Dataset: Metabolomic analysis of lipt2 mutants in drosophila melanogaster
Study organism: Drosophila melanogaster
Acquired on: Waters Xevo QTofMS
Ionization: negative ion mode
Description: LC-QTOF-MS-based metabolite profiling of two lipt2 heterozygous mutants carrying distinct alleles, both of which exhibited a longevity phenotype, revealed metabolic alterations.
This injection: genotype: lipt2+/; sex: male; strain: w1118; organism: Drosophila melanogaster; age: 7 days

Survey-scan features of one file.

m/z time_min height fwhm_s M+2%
220.998 3.17 5.1e0 8 -
188.970 3.18 8.0e0 6 -
144.969 3.18 2.0e0 7 -
299.071 3.19 1.1e1 3 -
61.016 3.19 2.0e0 5 -
128.002 3.20 4.1e0 14 -
118.919 3.22 1.5e1 14 -
140.007 3.22 4.1e0 3 -
120.037 3.25 3.0e0 4 -
89.025 3.26 1.2e1 5 -
105.021 3.26 3.0e0 6 -
199.046 3.30 4.1e0 5 -
118.971 3.30 2.0e0 4 -
114.053 3.34 5.1e0 6 -
142.973 3.36 1.5e1 6 -
91.009 3.36 3.0e0 6 -
201.029 3.39 5.1e0 6 -
70.947 3.41 5.1e0 5 -
235.068 3.43 1.1e1 6 -
128.960 3.43 5.1e0 5 -
188.972 3.44 9.1e0 10 -
170.831 3.44 8.1e0 6 -
119.267 3.44 5.1e0 6 -
118.921 3.45 1.4e1 12 -
214.987 3.45 8.6e0 6 -
96.963 3.50 6.1e0 4 -
158.990 3.51 8.1e0 10 -
157.997 3.51 3.0e0 10 -
220.999 3.52 3.0e0 4 -
112.035 3.53 3.0e0 4 -
60.015 3.53 2.0e0 4 -
128.958 3.57 8.9e0 8 -
89.025 3.57 7.1e0 9 -
240.969 3.58 1.4e1 9 -
142.016 3.60 1.0e1 8 -
158.988 3.62 6.3e0 4 -
244.969 3.65 7.6e0 4 -
242.966 3.65 6.1e0 4 -
138.025 3.66 8.7e0 7 -
105.016 3.66 4.1e0 2 -
195.051 3.66 3.0e0 6 -
87.044 3.67 7.1e0 9 -
170.839 3.68 3.0e0 5 -
93.034 3.69 5.1e0 4 -
89.023 3.74 7.1e0 8 -
121.027 3.74 3.0e0 5 -
70.945 3.76 3.0e0 4 -
228.046 3.79 1.1e1 5 -
142.018 3.81 1.2e1 10 -
114.057 3.82 3.0e0 2 -
60.015 3.90 8.9e0 11 -
99.041 3.90 3.0e0 4 -
142.019 3.92 1.1e1 6 -
118.920 3.92 9.1e0 15 -
61.022 3.94 2.0e0 5 -
201.025 3.95 6.1e0 9 -
87.042 3.95 5.1e0 8 -
73.031 3.99 8.1e0 8 -
103.036 4.02 4.1e0 11 -
61.017 4.07 2.0e0 8 -
219.013 4.07 2.0e0 4 -
179.056 4.07 2.0e0 10 -
89.024 4.08 1.1e1 6 -
122.025 4.08 8.1e0 4 -
72.987 4.10 5.1e0 6 -
226.956 4.14 3.0e0 8 -
228.161 4.15 5.8e0 10 -
128.960 4.15 5.1e0 6 -
142.022 4.17 1.3e1 8 -
60.016 4.18 1.1e1 9 -
91.003 4.20 6.1e0 6 -
87.045 4.21 7.1e0 12 -
232.989 4.21 5.0e0 13 -
96.961 4.22 1.1e1 7 -
117.022 4.22 5.1e0 3 -
157.995 4.22 3.0e0 5 -
129.016 4.25 9.1e0 6 -
102.957 4.27 3.0e0 7 -
299.010 4.29 7.1e0 6 -
172.833 4.29 4.1e0 5 -
142.017 4.31 1.2e1 4 -
242.968 4.32 1.5e1 13 -
91.003 4.32 3.0e0 3 -
218.001 4.35 1.1e1 4 -
117.021 4.35 3.0e0 6 -
118.917 4.37 1.2e1 5 -
201.019 4.37 5.1e0 6 -
188.968 4.39 8.1e0 5 -
223.019 4.39 6.4e0 6 -
158.996 4.42 8.4e0 6 -
114.056 4.42 3.0e0 6 -
158.987 4.43 7.1e0 4 -
60.020 4.43 5.1e0 5 -
60.014 4.45 8.1e0 7 -
142.017 4.46 1.2e1 4 -
118.917 4.46 1.1e1 6 -
299.003 4.49 8.1e0 6 -
158.992 4.51 9.1e0 6 -
218.006 4.52 1.2e1 7 -
128.007 4.52 2.0e0 12 -
101.024 4.54 5.1e0 5 -
113.184 4.55 2.6e0 3 -
242.969 4.56 1.0e1 10 -
224.982 4.61 5.1e0 6 -
99.046 4.61 4.1e0 7 -
187.006 4.62 3.0e0 8 -
96.043 4.62 2.0e0 7 -
116.925 4.63 3.0e0 10 -
70.943 4.63 3.0e0 5 -
142.019 4.65 1.4e1 13 -
143.021 4.66 6.1e0 6 -
172.825 4.67 6.1e0 9 -
191.087 4.69 6.6e0 10 -
158.990 4.70 5.8e0 14 -
73.031 4.71 2.0e0 7 -
257.994 4.72 1.1e1 4 -
60.017 4.72 8.2e0 11 -
89.023 4.73 5.1e0 9 -
172.833 4.77 7.1e0 6 -
299.005 4.77 6.1e0 6 -
218.007 4.80 1.0e1 6 -
116.970 4.80 4.1e0 6 -
242.968 4.81 9.1e0 4 -
114.057 4.81 3.0e0 5 -
89.027 4.84 7.1e0 6 -
156.106 4.85 2.0e0 4 -
70.949 4.87 5.1e0 11 -
118.915 4.89 1.4e1 5 -
89.020 4.90 8.1e0 6 -
85.026 4.90 4.1e0 5 -
166.994 4.91 1.3e1 3 -
184.063 4.91 1.1e1 4 -
133.012 4.91 8.1e0 7 -
87.045 4.91 8.1e0 14 -
137.897 4.91 5.8e0 5 -
268.969 4.93 5.1e0 2 -
240.966 4.94 1.2e1 4 -
298.992 4.94 6.1e0 6 -
186.072 4.94 4.1e0 7 -
72.940 4.94 3.0e0 4 -
78.958 4.97 2.0e0 8 -
201.032 5.03 5.1e0 4 -
192.949 5.04 3.0e0 3 -
133.020 5.05 2.0e0 5 -
424.925 5.06 1.0e1 6 -
60.016 5.07 5.1e0 5 -
128.960 5.08 1.0e1 6 -
506.923 5.08 3.0e0 5 -
89.024 5.10 9.1e0 7 -
201.020 5.10 6.7e0 5 -
133.013 5.12 5.1e0 8 -
70.944 5.12 5.1e0 10 -
194.042 5.13 1.1e1 4 -
184.061 5.13 9.1e0 6 -
129.020 5.14 1.0e1 8 -
142.016 5.16 1.4e1 5 -
158.991 5.16 9.1e0 5 -
78.960 5.16 7.1e0 6 -
99.009 5.18 2.0e0 6 -
188.971 5.19 1.0e1 3 -
87.044 5.21 1.4e1 10 -
191.018 5.21 6.1e0 6 -
96.964 5.22 1.5e1 8 -
89.021 5.22 7.1e0 3 -
129.049 5.25 5.1e0 5 -
103.038 5.27 4.1e0 4 -
96.960 5.28 1.5e1 3 -
99.047 5.28 2.0e0 6 -
142.023 5.29 1.0e1 6 -
142.972 5.32 1.2e1 6 -
218.004 5.33 8.1e0 5 -
117.049 5.34 2.4e0 8 -
299.010 5.35 7.1e0 6 -
169.049 5.36 1.0e1 10 -
634.121 5.36 8.1e0 5 -
228.994 5.37 1.0e1 4 -
142.021 5.37 9.1e0 6 -
240.965 5.40 1.2e1 6 -
91.001 5.40 4.1e0 4 -
102.960 5.43 3.0e0 6 -
172.833 5.47 1.2e1 6 -
726.020 5.47 1.0e1 4 -
89.022 5.47 7.1e0 9 -
158.116 5.47 5.0e0 6 -
354.503 5.48 4.1e0 5 -
352.043 5.49 9.1e0 6 -
169.053 5.54 8.1e0 9 -
87.005 5.54 4.1e0 4 -
227.032 5.55 1.4e1 4 -
72.945 5.55 3.0e0 5 -
128.962 5.56 1.0e1 4 -
218.012 5.56 7.1e0 13 -
118.924 5.57 9.1e0 8 -
158.990 5.57 6.1e0 12 -
85.031 5.58 5.1e0 3 -
99.047 5.58 2.0e0 6 -
98.997 5.58 2.0e0 6 -
232.986 5.60 1.2e1 9 -
87.044 5.61 6.1e0 5 -
128.003 5.63 4.4e0 15 -
169.046 5.68 1.1e1 7 -
603.007 5.69 1.1e1 8 -
60.017 5.69 7.1e0 15 -
57.035 5.69 6.1e0 6 -
228.978 5.71 1.2e1 4 -
105.018 5.72 3.0e0 8 -
204.940 5.72 2.0e0 4 -
103.000 5.75 6.1e0 11 -
87.049 5.75 5.1e0 4 -
308.972 5.75 2.0e0 6 -
115.000 5.76 1.1e1 7 -
89.020 5.76 4.3e0 11 -
70.940 5.76 2.0e0 6 -
240.967 5.77 1.0e1 8 -
188.965 5.77 9.2e0 8 -
103.005 5.77 5.1e0 8 -
143.023 5.77 4.5e0 5 -
169.051 5.78 1.4e1 8 -
338.988 5.78 1.2e1 6 -
174.835 5.78 4.1e0 3 -
171.063 5.79 2.0e0 6 -
128.957 5.81 8.6e0 7 -
142.017 5.82 1.1e1 8 -
168.836 5.84 9.1e0 5 -
61.021 5.84 3.0e0 6 -
164.893 5.85 2.0e0 4 -
96.965 5.86 1.0e1 4 -
303.958 5.89 1.2e1 5 -
72.944 5.89 3.0e0 5 -
60.021 5.91 8.1e0 7 -
111.006 5.92 1.1e1 4 -
89.024 5.92 9.1e0 6 -
96.962 5.92 8.1e0 6 -
115.001 5.92 2.0e0 3 -
299.004 5.96 5.1e0 4 -
78.960 5.96 4.1e0 5 -
100.041 5.96 2.0e0 7 -
232.990 5.97 1.1e1 8 -
61.017 5.97 2.0e0 6 -
128.961 5.98 7.1e0 6 -
91.002 5.98 5.1e0 18 -
118.919 5.99 7.1e0 7 -
218.006 6.02 1.5e1 8 -
125.041 6.03 6.1e0 4 -
89.029 6.03 3.0e0 6 -
161.077 6.04 5.1e0 4 -
116.967 6.06 2.0e0 5 -
159.067 6.07 4.1e0 7 -
142.019 6.09 1.4e1 10 -
299.006 6.11 7.1e0 8 -
161.084 6.11 4.1e0 9 -
240.975 6.12 1.1e1 4 -
223.018 6.12 5.1e0 6 -
143.069 6.14 9.1e0 8 -
205.032 6.14 7.1e0 6 -
155.068 6.14 4.7e0 6 -
72.944 6.16 3.0e0 4 -
128.008 6.19 5.1e0 6 -
111.012 6.21 7.0e0 4 -
120.038 6.21 2.0e0 8 -
118.922 6.23 1.0e1 9 -
96.966 6.26 7.1e0 6 -
89.021 6.26 5.1e0 6 -
128.958 6.27 8.1e0 6 -
118.922 6.31 1.0e1 9 -
192.957 6.31 3.0e0 10 -
114.053 6.31 2.0e0 6 -
87.049 6.33 5.1e0 4 -
170.086 6.33 2.0e0 6 -
70.944 6.34 2.0e0 6 -
244.964 6.35 8.1e0 9 -
143.024 6.38 6.3e0 5 -
105.021 6.40 3.0e0 8 -
128.953 6.41 7.1e0 6 -
247.009 6.41 3.0e0 6 -
158.989 6.42 7.1e0 6 -
155.068 6.44 7.1e0 13 -
89.024 6.45 4.9e0 10 -
191.016 6.47 9.1e0 3 -
201.027 6.47 5.1e0 8 -
87.044 6.48 3.0e0 8 -
101.022 6.48 2.0e0 5 -
188.971 6.49 1.2e1 14 -
169.054 6.49 5.1e0 4 -
102.954 6.49 4.1e0 7 -
89.028 6.51 7.1e0 9 -
240.972 6.52 1.5e1 6 -
105.016 6.53 3.0e0 6 -
144.970 6.55 4.1e0 6 -
91.003 6.55 3.0e0 6 -
218.010 6.56 8.1e0 6 -
61.018 6.59 4.1e0 5 -
128.004 6.61 6.1e0 13 -
191.021 6.62 1.1e1 16 -
103.043 6.63 3.0e0 7 -
240.970 6.67 1.4e1 7 -
187.062 6.68 5.1e0 6 -
129.087 6.68 3.0e0 5 -
118.917 6.70 5.1e0 8 -
60.015 6.74 1.1e1 4 -
142.020 6.75 1.3e1 10 -
242.968 6.76 1.2e1 5 -
96.965 6.76 6.1e0 6 -
60.019 6.77 1.2e1 5 -
89.024 6.77 6.1e0 8 -
170.832 6.82 4.1e0 7 -
427.021 6.84 9.1e0 5 -
169.046 6.84 4.5e0 6 -
96.962 6.87 4.1e0 6 -
129.088 6.88 1.4e1 6 -
121.026 6.89 5.1e0 5 -
143.069 6.89 4.1e0 6 -
142.020 6.90 1.5e1 5 -
102.956 6.90 4.1e0 4 -
218.005 6.91 1.0e1 11 -
90.997 6.93 4.1e0 5 -
299.003 6.95 6.6e0 6 -
158.989 6.96 9.1e0 11 -
129.091 6.98 1.5e1 11 -
426.028 6.98 9.1e0 3 -
101.026 7.01 3.0e0 5 -
133.013 7.01 2.0e0 6 -
72.946 7.02 4.1e0 3 -
322.957 7.02 3.0e0 7 -
172.999 7.03 7.7e0 5 -
91.004 7.03 6.1e0 11 -
142.020 7.05 1.4e1 8 -
179.048 7.05 3.0e0 6 -
113.990 7.05 2.0e0 6 -
228.161 7.10 7.1e0 4 -
61.019 7.11 2.0e0 4 -
120.040 7.15 5.1e0 3 -
170.832 7.16 4.1e0 7 -
157.990 7.17 4.1e0 13 -
103.037 7.17 3.0e0 4 -
131.072 7.18 1.5e1 6 -
173.084 7.19 5.1e0 7 -
128.956 7.22 9.1e0 6 -
89.021 7.22 5.1e0 8 -
101.028 7.22 3.0e0 6 -
121.033 7.23 8.1e0 8 -
121.027 7.24 9.5e0 5 -
102.953 7.24 5.1e0 7 -
116.975 7.25 7.1e0 5 -
125.049 7.25 6.4e0 7 -
299.005 7.26 8.6e0 6 -
218.011 7.29 1.4e1 14 -
70.948 7.30 4.3e0 6 -
201.026 7.31 1.1e1 11 -
131.076 7.31 3.0e0 4 -
524.929 7.33 3.0e0 6 -
143.029 7.39 5.1e0 6 -
89.023 7.43 6.1e0 4 -
91.003 7.45 4.1e0 8 -
100.932 7.49 2.0e0 5 -
175.098 7.50 1.1e1 6 -
481.586 7.50 7.1e0 4 -
203.990 7.51 5.1e0 5 -
154.087 7.53 9.1e0 9 -
169.055 7.54 3.0e0 6 -
158.990 7.57 6.1e0 6 -
118.921 7.58 7.1e0 4 -
120.040 7.60 5.0e0 4 -
241.965 7.60 2.0e0 7 -
464.095 7.61 1.1e1 4 -
195.045 7.61 3.0e0 6 -
191.027 7.61 3.0e0 6 -
240.966 7.63 1.0e1 13 -
128.957 7.63 9.1e0 8 -
78.960 7.63 3.0e0 5 -
61.018 7.63 2.0e0 11 -
218.004 7.64 1.1e1 4 -
299.004 7.65 1.0e1 9 -
105.024 7.65 6.1e0 10 -
70.947 7.68 3.0e0 12 -
220.991 7.70 6.1e0 10 -
244.970 7.78 5.1e0 8 -
89.024 7.80 8.1e0 11 -
128.964 7.81 6.1e0 6 -
61.023 7.81 3.0e0 4 -
72.945 7.82 4.1e0 5 -
129.094 7.84 5.9e0 6 -
128.004 7.84 5.5e0 8 -
322.970 7.88 3.0e0 7 -
245.154 7.89 5.8e0 6 -
114.060 7.89 2.0e0 4 -
105.017 7.91 2.0e0 4 -
243.962 7.92 3.0e0 4 -
232.996 7.92 1.1e0 5 -
128.958 7.93 1.2e1 6 -
158.990 7.93 1.0e1 8 -
156.069 7.96 7.1e0 11 -
102.959 7.96 5.1e0 5 -
188.969 7.98 1.0e1 6 -
154.090 7.98 7.1e0 7 -
182.862 7.98 2.0e0 4 -
60.017 8.02 1.0e1 9 -
272.110 8.02 9.1e0 5 -
192.968 8.02 4.1e0 6 -
96.043 8.02 3.0e0 5 -
